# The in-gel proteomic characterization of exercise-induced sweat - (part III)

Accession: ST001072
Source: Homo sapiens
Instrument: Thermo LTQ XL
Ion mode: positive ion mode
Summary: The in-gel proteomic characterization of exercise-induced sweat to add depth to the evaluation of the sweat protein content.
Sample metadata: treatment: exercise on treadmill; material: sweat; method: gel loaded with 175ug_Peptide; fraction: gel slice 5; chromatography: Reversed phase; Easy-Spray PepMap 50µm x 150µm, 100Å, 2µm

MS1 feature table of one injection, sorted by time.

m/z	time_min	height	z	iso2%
745.787	16.59	3.6e3	-	-
615.830	16.59	3.2e3	-	-
534.797	16.59	2.8e3	-	-
553.854	16.61	5.1e3	-	-
461.849	16.68	3.0e3	-	-
765.737	16.68	2.5e3	-	-
674.853	16.68	2.4e3	-	-
790.710	16.68	2.2e3	-	-
627.823	16.71	2.8e3	-	-
897.734	16.76	3.4e3	-	-
852.809	16.76	2.5e3	-	-
590.852	16.80	2.9e3	-	-
484.853	16.80	2.3e3	-	-
494.849	16.83	4.1e3	-	-
693.806	16.83	2.4e3	-	-
566.889	16.88	2.5e3	-	-
720.810	16.90	3.0e3	-	-
727.783	16.90	2.8e3	-	-
468.912	16.93	2.8e3	-	-
745.750	16.99	4.4e3	-	-
627.823	17.02	3.1e3	-	-
432.896	17.02	2.9e3	-	-
561.875	17.04	3.5e3	-	-
556.888	17.04	3.1e3	-	-
496.881	17.04	2.5e3	-	-
356.070	17.06	6.1e3	-	-
709.816	17.06	2.4e3	-	-
379.917	17.08	3.6e3	-	-
487.823	17.10	4.8e3	-	-
1521.927	17.10	3.3e3	-	-
570.828	17.13	3.7e3	-	-
374.904	17.13	3.3e3	-	-
361.026	17.13	2.9e3	-	-
431.918	17.13	2.5e3	-	-
682.881	17.13	2.2e3	-	-
469.890	17.16	2.9e3	-	-
547.842	17.16	2.9e3	-	-
586.877	17.19	2.7e3	-	-
724.815	17.22	3.3e3	-	-
495.825	17.22	2.7e3	-	-
561.816	17.25	2.3e3	-	-
425.959	17.28	2.8e3	-	-
442.846	17.28	2.6e3	-	-
517.845	17.28	2.2e3	-	-
569.825	17.33	4.7e3	-	-
436.891	17.33	3.5e3	-	-
668.380	17.46	1.1e4	-	-
754.805	17.46	2.8e3	-	-
653.411	17.54	8.0e3	-	-
360.029	17.54	4.9e3	-	-
710.367	17.54	4.1e3	-	-
591.807	17.54	2.8e3	-	-
742.748	17.54	2.8e3	-	-
691.366	17.54	2.5e3	-	-
788.383	17.69	1.1e4	-	-
577.899	17.69	3.6e3	-	-
654.804	17.72	2.9e3	-	-
725.331	17.75	3.3e3	-	-
690.363	17.77	6.9e3	-	-
575.260	17.77	5.2e3	-	-
470.874	17.77	4.9e3	-	-
357.068	17.81	3.2e3	-	-
789.387	17.86	4.1e3	-	-
509.875	17.86	3.2e3	-	-
432.896	17.86	3.0e3	-	-
519.301	17.86	3.0e3	-	-
355.271	17.86	3.0e3	-	-
645.851	17.86	2.5e3	-	-
680.407	17.91	5.6e3	-	-
482.856	17.91	4.2e3	-	-
590.224	17.91	2.9e3	-	-
461.850	17.93	2.3e3	-	-
627.209	17.96	3.7e3	-	-
373.900	17.96	3.6e3	-	-
794.400	17.96	3.4e3	-	-
586.876	17.96	3.0e3	-	-
598.869	17.96	2.9e3	-	-
638.450	17.99	3.3e3	-	-
706.803	17.99	2.9e3	-	-
508.347	18.01	5.8e3	-	-
576.263	18.01	2.6e3	-	-
604.219	18.09	5.5e3	-	-
690.257	18.09	2.6e3	-	-
462.342	18.09	2.4e3	-	-
669.384	18.14	4.2e3	-	-
517.337	18.14	3.7e3	-	-
712.818	18.14	2.6e3	-	-
801.782	18.14	2.6e3	-	-
358.890	18.17	2.6e3	-	-
547.843	18.20	2.8e3	-	-
591.232	18.24	5.6e3	-	-
451.861	18.24	3.2e3	-	-
570.253	18.24	2.9e3	-	-
614.810	18.24	2.2e3	-	-
366.932	18.29	3.0e3	-	-
374.854	18.29	2.4e3	-	-
581.277	18.35	4.2e3	-	-
520.286	18.35	3.3e3	-	-
362.853	18.35	2.7e3	-	-
361.026	18.35	2.3e3	-	-
748.348	18.35	2.1e3	-	-
350.877	18.38	2.3e3	-	-
689.253	18.41	1.0e4	-	-
519.302	18.41	3.5e3	-	-
452.881	18.43	2.4e3	-	-
442.908	18.45	4.2e3	-	-
494.849	18.45	3.6e3	-	-
695.269	18.45	3.2e3	-	-
705.216	18.45	3.0e3	-	-
468.912	18.45	2.4e3	-	-
556.888	18.47	3.4e3	-	-
673.287	18.47	3.1e3	-	-
402.246	18.47	2.5e3	-	-
826.805	18.50	3.4e3	-	-
606.216	18.50	3.1e3	-	-
436.891	18.50	2.8e3	-	-
533.810	18.50	2.4e3	-	-
616.467	18.50	2.0e3	-	-
477.280	18.53	7.4e3	-	-
487.823	18.56	3.0e3	-	-
381.211	18.68	4.8e3	-	-
400.985	18.68	3.6e3	-	-
357.067	18.76	2.5e3	-	-
438.251	18.89	4.4e3	-	-
690.256	18.94	2.7e3	-	-
639.832	18.94	2.1e3	-	-
538.316	19.00	1.1e4	-	-
569.825	19.00	4.3e3	-	-
376.887	19.00	3.6e3	-	-
566.829	19.00	2.5e3	-	-
560.298	19.03	6.0e3	-	-
671.765	19.03	2.3e3	-	-
537.301	19.05	4.7e3	-	-
419.995	19.05	2.9e3	-	-
706.802	19.05	2.6e3	-	-
539.289	19.08	4.3e3	-	-
519.302	19.08	3.2e3	-	-
653.282	19.11	2.5e3	-	-
499.263	19.11	2.0e3	-	-
569.250	19.14	1.1e4	-	-
667.271	19.14	4.5e3	-	-
350.877	19.14	2.4e3	-	-
710.367	19.14	2.2e3	-	-
677.265	19.14	2.2e3	-	-
432.896	19.14	1.9e3	-	-
362.854	19.14	1.9e3	-	-
570.827	19.15	2.6e3	-	-
352.872	19.15	2.0e3	-	-
509.217	19.19	4.1e3	-	-
761.761	19.19	2.9e3	-	-
590.224	19.19	2.0e3	-	-
570.254	19.22	3.0e3	-	-
468.912	19.22	2.7e3	-	-
835.183	19.22	2.5e3	-	-
533.810	19.22	2.1e3	-	-
655.283	19.25	3.4e3	-	-
887.504	19.25	2.9e3	-	-
763.798	19.25	2.0e3	-	-
451.861	19.27	2.7e3	-	-
487.824	19.36	2.4e3	-	-
580.254	19.36	2.3e3	-	-
547.842	19.42	2.1e3	-	-
358.890	19.45	2.7e3	-	-
439.867	19.56	3.3e3	-	-
673.287	19.56	2.7e3	-	-
708.841	19.57	3.2e3	-	-
478.264	19.57	2.4e3	-	-
703.349	19.57	1.7e3	-	-
419.995	19.60	2.0e3	-	-
908.483	19.62	4.5e3	-	-
587.791	19.62	3.5e3	-	-
669.384	19.64	3.6e3	-	-
590.224	19.69	2.5e3	-	-
469.827	19.69	1.9e3	-	-
362.854	19.72	2.4e3	-	-
887.503	19.72	2.3e3	-	-
520.286	19.74	2.9e3	-	-
486.365	19.76	5.4e3	-	-
530.329	19.76	3.3e3	-	-
373.900	19.76	2.6e3	-	-
366.932	19.76	2.5e3	-	-
373.282	19.76	2.1e3	-	-
385.220	19.78	2.4e3	-	-
680.407	19.99	3.3e3	-	-
605.227	19.99	2.6e3	-	-
482.856	20.03	2.4e3	-	-
706.801	20.03	1.7e3	-	-
352.872	20.06	1.9e3	-	-
366.140	20.14	2.3e3	-	-
576.845	20.14	2.2e3	-	-
402.964	20.14	1.5e3	-	-
420.993	20.14	1.2e3	-	-
393.298	20.19	5.0e3	-	-
628.787	20.19	3.2e3	-	-
894.418	20.21	4.0e3	-	-
367.210	20.28	2.2e3	-	-
356.894	20.31	1.8e3	-	-
442.909	20.34	2.1e3	-	-
358.890	20.38	2.3e3	-	-
710.367	20.40	2.0e3	-	-
696.848	20.42	3.2e3	-	-
690.362	20.42	2.9e3	-	-
628.787	20.42	2.9e3	-	-
503.108	20.42	2.0e3	-	-
357.067	20.59	3.3e3	-	-
429.089	20.67	5.1e3	-	-
533.810	20.75	1.7e3	-	-
355.271	20.81	1.9e3	-	-
499.262	20.81	1.9e3	-	-
698.371	20.83	3.9e3	-	-
513.315	20.90	1.2e4	1	-
814.406	20.90	3.3e3	-	-
908.484	20.90	2.5e3	-	-
568.243	20.92	2.1e3	-	-
680.407	20.92	2.1e3	-	-
530.329	20.92	1.6e3	-	-
731.334	20.92	1.6e3	-	-
605.227	20.98	3.5e3	-	-
452.882	21.03	2.1e3	-	-
581.277	21.12	2.3e3	-	-
588.838	21.18	2.1e3	-	-
415.846	21.18	1.3e3	-	-
655.283	21.21	2.4e3	-	-
637.777	21.21	2.3e3	-	-
402.246	21.21	1.7e3	-	-
356.894	21.21	1.6e3	-	-
419.995	21.24	2.6e3	-	-
680.408	21.24	2.2e3	-	-
514.318	21.30	2.0e3	-	-
809.338	21.33	2.2e3	-	-
478.264	21.33	2.1e3	-	-
627.210	21.33	2.0e3	-	-
1112.474	21.39	2.7e3	-	-
482.856	21.42	1.6e3	-	-
802.372	21.45	1.8e3	-	-
690.363	21.49	2.3e3	-	-
537.301	21.54	2.9e3	-	-
677.265	21.60	2.0e3	-	-
520.286	21.60	1.9e3	-	-
430.089	21.60	1.6e3	-	-
667.240	21.61	2.4e3	-	-
575.260	21.61	2.0e3	-	-
660.297	21.65	3.0e3	-	-
360.029	21.68	4.4e3	-	-
808.334	21.79	5.5e3	-	-
655.284	21.88	2.0e3	-	-
374.854	21.93	2.5e3	-	-
477.181	22.03	2.0e3	-	-
507.191	22.09	4.7e3	-	-
887.504	22.09	3.4e3	-	-
413.267	22.09	2.9e3	-	-
378.157	22.09	2.1e3	-	-
667.240	22.11	2.6e3	-	-
454.901	22.13	2.3e3	-	-
370.883	22.15	3.6e3	-	-
419.995	22.15	3.1e3	-	-
1213.197	22.23	4.1e3	3	-
589.260	22.29	2.6e3	-	-
376.887	22.29	1.5e3	-	-
1220.527	22.43	3.4e3	-	-
530.330	22.43	2.9e3	-	-
809.338	22.43	2.4e3	-	-
601.367	22.53	2.1e3	-	-
377.154	22.59	1.1e4	-	-
447.185	22.59	2.5e3	-	-
416.037	22.59	2.3e3	-	-
357.068	22.65	2.4e3	-	-
509.218	22.65	1.8e3	-	-
503.974	22.65	1.6e3	-	-
537.202	22.68	5.6e3	-	-
496.955	22.68	3.7e3	-	-
886.501	22.71	7.1e3	-	-
496.957	22.80	4.2e3	-	-
667.241	22.80	2.8e3	-	-
555.908	22.86	1.7e3	-	-
932.481	22.99	1.2e4	1	-
489.278	22.99	9.8e3	-	-
518.223	22.99	2.3e3	-	-
502.971	23.14	1.3e4	-	-
845.449	23.14	7.6e3	-	-
518.943	23.14	4.4e3	-	-
621.304	23.14	3.6e3	-	-
949.472	23.14	3.5e3	-	-
504.966	23.14	2.5e3	-	-
402.964	23.14	2.0e3	-	-
616.963	23.14	2.0e3	-	-
376.194	23.29	5.4e3	-	-
908.483	23.29	2.7e3	-	-
486.994	23.29	2.3e3	-	-
508.988	23.32	7.5e3	-	-
610.946	23.32	5.9e3	-	-
379.906	23.32	4.1e3	-	-
516.965	23.32	3.4e3	-	-
1089.530	23.32	2.4e3	-	-
1123.492	23.40	9.5e3	-	-
461.002	23.40	4.3e3	-	-
647.893	23.40	3.2e3	-	-
553.912	23.40	3.1e3	-	-
846.453	23.40	2.8e3	-	-
436.928	23.40	2.7e3	-	-
443.028	23.51	4.8e3	-	-
1080.556	23.51	4.6e3	-	-
465.024	23.57	5.7e3	-	-
1130.819	23.57	3.8e3	-	-
427.007	23.57	2.0e3	-	-
1099.483	23.63	2.3e3	-	-
618.219	23.79	1.2e4	-	-
735.245	23.79	1.2e4	-	-
1004.383	23.79	1.2e4	-	-
1409.469	23.79	1.2e4	-	-
1075.419	23.79	1.1e4	-	-
668.748	23.79	1.1e4	-	-
701.753	23.79	1.0e4	-	-
778.250	23.79	1.0e4	-	-
1114.428	23.79	9.5e3	-	-
353.183	23.79	9.5e3	-	-
459.015	23.79	9.2e3	-	-
359.168	23.79	8.7e3	-	-
727.723	23.79	7.9e3	2	-
573.198	23.79	7.7e3	-	-
609.271	23.79	7.7e3	-	-
625.254	23.79	7.4e3	-	-
765.365	23.79	7.4e3	-	-
1416.487	23.79	6.9e3	-	-
717.234	23.79	6.8e3	-	-
703.273	23.79	6.6e3	-	-
705.238	23.79	6.5e3	-	-
1214.200	23.79	6.5e3	-	-
733.229	23.79	6.4e3	-	-
711.756	23.79	5.6e3	-	-
529.208	23.79	5.6e3	-	-
930.401	23.79	5.6e3	-	-
373.082	23.79	5.4e3	-	-
1001.437	23.79	5.3e3	-	-
657.285	23.79	5.1e3	-	-
438.199	23.79	4.7e3	-	-
1135.382	23.79	4.5e3	-	-
1102.486	23.79	4.4e3	-	-
724.940	23.79	4.3e3	-	-
484.204	23.79	4.2e3	-	-
447.033	23.79	4.2e3	-	-
377.944	23.79	4.1e3	-	-
455.225	23.79	4.0e3	-	-
548.902	23.79	3.7e3	-	-
495.953	23.79	3.3e3	-	-
413.167	23.79	2.8e3	-	-
464.976	23.79	2.7e3	-	-
357.067	23.79	2.5e3	-	-
494.983	23.79	2.5e3	-	-
484.067	23.79	2.3e3	-	-
445.018	23.94	1.2e4	-	-
571.236	23.94	1.0e4	-	-
676.389	23.94	9.9e3	-	-
549.180	23.94	9.0e3	-	-
511.208	23.94	8.4e3	-	-
844.352	23.94	8.2e3	-	-
708.747	23.94	7.5e3	2	-
1175.484	23.94	7.3e3	-	-
1215.478	23.94	6.9e3	-	-
1400.523	23.94	6.8e3	-	-
487.005	23.94	6.1e3	-	-
369.177	23.94	6.1e3	-	-
679.739	23.94	6.0e3	-	-
363.164	23.94	5.7e3	-	-
505.190	23.94	5.2e3	-	-
517.935	23.94	4.7e3	-	-
443.030	23.94	3.5e3	-	-
489.181	23.94	3.3e3	-	-
678.342	23.94	3.2e3	-	-
534.276	23.94	3.2e3	-	-
447.013	23.94	2.8e3	-	-
498.937	23.94	2.3e3	-	-
465.010	23.94	2.2e3	-	-
488.982	24.09	1.1e4	-	-
1106.462	24.09	1.1e4	-	-
383.008	24.09	1.0e4	-	-
496.959	24.09	7.6e3	-	-
597.752	24.09	5.3e3	-	-
473.971	24.09	5.3e3	-	-
480.988	24.09	4.6e3	-	-
1024.406	24.09	4.5e3	-	-
524.953	24.09	4.5e3	-	-
685.790	24.09	4.3e3	-	-
482.964	24.09	4.1e3	-	-
594.981	24.09	3.7e3	-	-
547.895	24.09	3.0e3	-	-
755.292	24.09	3.0e3	-	-
394.917	24.09	3.0e3	-	-
554.919	24.09	2.9e3	-	-
355.198	24.25	6.6e3	-	-
500.975	24.25	6.3e3	-	-
1035.425	24.25	6.0e3	-	-
724.715	24.25	5.8e3	-	-
546.727	24.25	4.7e3	-	-
444.038	24.25	4.6e3	-	-
469.976	24.25	4.2e3	-	-
543.325	24.25	3.7e3	-	-
504.967	24.25	3.4e3	-	-
572.999	24.40	4.9e3	-	-
785.304	24.40	4.7e3	-	-
